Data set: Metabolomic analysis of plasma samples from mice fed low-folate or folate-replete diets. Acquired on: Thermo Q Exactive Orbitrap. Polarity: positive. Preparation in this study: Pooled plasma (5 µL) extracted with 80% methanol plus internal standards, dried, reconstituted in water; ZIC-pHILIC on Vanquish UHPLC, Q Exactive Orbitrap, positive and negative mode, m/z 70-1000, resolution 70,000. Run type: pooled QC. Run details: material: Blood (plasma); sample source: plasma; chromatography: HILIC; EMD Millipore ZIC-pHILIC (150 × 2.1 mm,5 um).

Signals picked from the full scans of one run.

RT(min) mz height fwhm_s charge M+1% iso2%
15.37 322.910 8.4e4 38 - - -
15.39 212.103 1.6e5 39 - - -
15.43 141.051 8.7e4 69 - - -
15.45 318.938 8.9e4 44 - - -
15.47 135.107 1.1e5 27 - - -
15.51 195.123 9.4e4 90 - - -
15.59 396.915 1.7e5 156 - - -
15.61 135.096 1.2e5 74 - - -
15.69 144.982 1.1e6 74 - - -
15.77 257.933 7.1e5 18 - - -
15.77 262.888 4.3e5 18 - - -
15.77 212.106 2.6e5 127 - - -
15.77 284.870 2.5e5 22 - - -
15.77 97.991 1.7e5 241 - - -
15.77 135.107 1.3e5 21 - - -
15.77 212.081 1.1e5 57 - - -
15.77 82.014 8.1e4 113 - - -
15.79 306.852 1.2e5 19 - - -
15.81 212.109 1.0e5 25 - - -
15.85 342.854 8.6e4 16 - - -
15.87 230.140 3.0e5 193 - - -
15.87 212.087 2.3e5 70 - - -
15.87 337.899 2.3e5 17 - - -
15.87 212.014 1.0e5 62 - - -
15.87 142.086 8.7e4 120 - - -
15.99 133.097 9.7e4 151 - - -
16.01 135.107 1.0e5 13 - - -
16.05 274.932 1.6e5 113 - - -
16.12 126.055 8.3e4 138 - - -
16.14 219.195 8.1e4 16 - - -
16.18 226.180 8.2e4 185 - - -
16.20 278.903 8.4e4 108 - - -
16.24 910.598 9.1e4 8 - - -
16.26 322.910 8.4e4 96 - - -
16.28 172.116 1.4e5 179 - - -
16.28 217.107 9.4e4 211 - - -
16.30 189.148 1.1e5 294 - - -
16.32 311.945 1.1e5 155 - - -
16.32 233.968 9.7e4 123 - - -
16.34 172.153 9.7e4 195 - - -
16.40 139.050 1.2e5 156 - - -
16.40 400.887 1.0e5 189 - - -
16.42 212.103 2.5e5 63 - - -
16.42 261.121 1.7e5 121 - - -
16.44 115.095 9.8e4 88 - - -
16.46 205.086 1.2e5 194 - - -
16.48 151.096 8.7e4 79 - - -
16.48 136.950 8.3e4 19 - - -
16.52 375.937 1.2e5 160 - - -
16.52 136.076 8.4e4 230 - - -
16.54 193.134 1.5e5 190 - - -
16.54 304.899 1.2e5 183 - - -
16.54 189.113 1.1e5 179 - - -
16.54 352.921 9.4e4 155 - - -
16.54 125.107 8.8e4 99 - - -
16.54 142.948 8.8e4 105 - - -
16.54 249.185 8.1e4 39 - - -
16.56 214.099 3.2e5 144 - - -
16.56 166.097 1.9e5 182 - - -
16.56 115.075 8.6e4 148 - - -
16.60 212.176 1.2e5 120 - - -
16.62 104.071 4.7e5 155 - - -
16.62 193.095 2.7e5 113 - - -
16.62 168.138 1.9e5 156 - - -
16.62 135.107 1.3e5 21 - - -
16.62 162.076 9.6e4 73 - - -
16.62 82.014 9.0e4 23 - - -
16.64 156.077 4.1e5 162 - - -
16.64 194.085 3.1e5 146 - - -
16.64 86.060 1.9e5 174 - - -
16.64 171.138 1.0e5 193 - - -
16.64 233.915 1.0e5 137 - - -
16.68 212.179 9.7e4 16 - - -
16.74 212.087 2.3e5 56 - - -
16.74 135.107 1.0e5 11 - - -
16.74 209.069 9.4e4 100 - - -
16.74 212.016 9.4e4 12 - - -
16.76 126.103 1.7e5 287 - - -
16.76 109.101 1.7e5 153 - - -
16.78 165.088 1.5e5 155 - - -
16.80 452.880 1.2e5 92 - - -
16.82 212.081 1.2e5 40 - - -
16.86 146.980 5.8e5 199 - - -
16.86 378.900 8.2e4 74 - - -
16.88 125.071 6.6e5 186 - - -
16.88 97.040 8.6e4 65 - - -
16.90 126.055 9.4e4 54 - - -
16.94 239.139 4.5e5 193 - - -
16.94 318.938 9.2e4 76 - - -
16.96 139.018 1.3e5 206 - - -
16.96 135.106 1.0e5 50 - - -
16.96 113.071 9.8e4 155 - - -
16.98 172.133 7.5e5 164 - - -
16.98 150.027 1.4e5 243 - - -
16.98 135.096 1.2e5 88 - - -
16.98 352.909 1.1e5 109 - - -
17.00 215.094 1.5e5 121 - - -
17.00 382.876 1.3e5 33 - - -
17.02 400.243 1.6e5 240 - - -
17.02 145.986 8.1e4 11 - - -
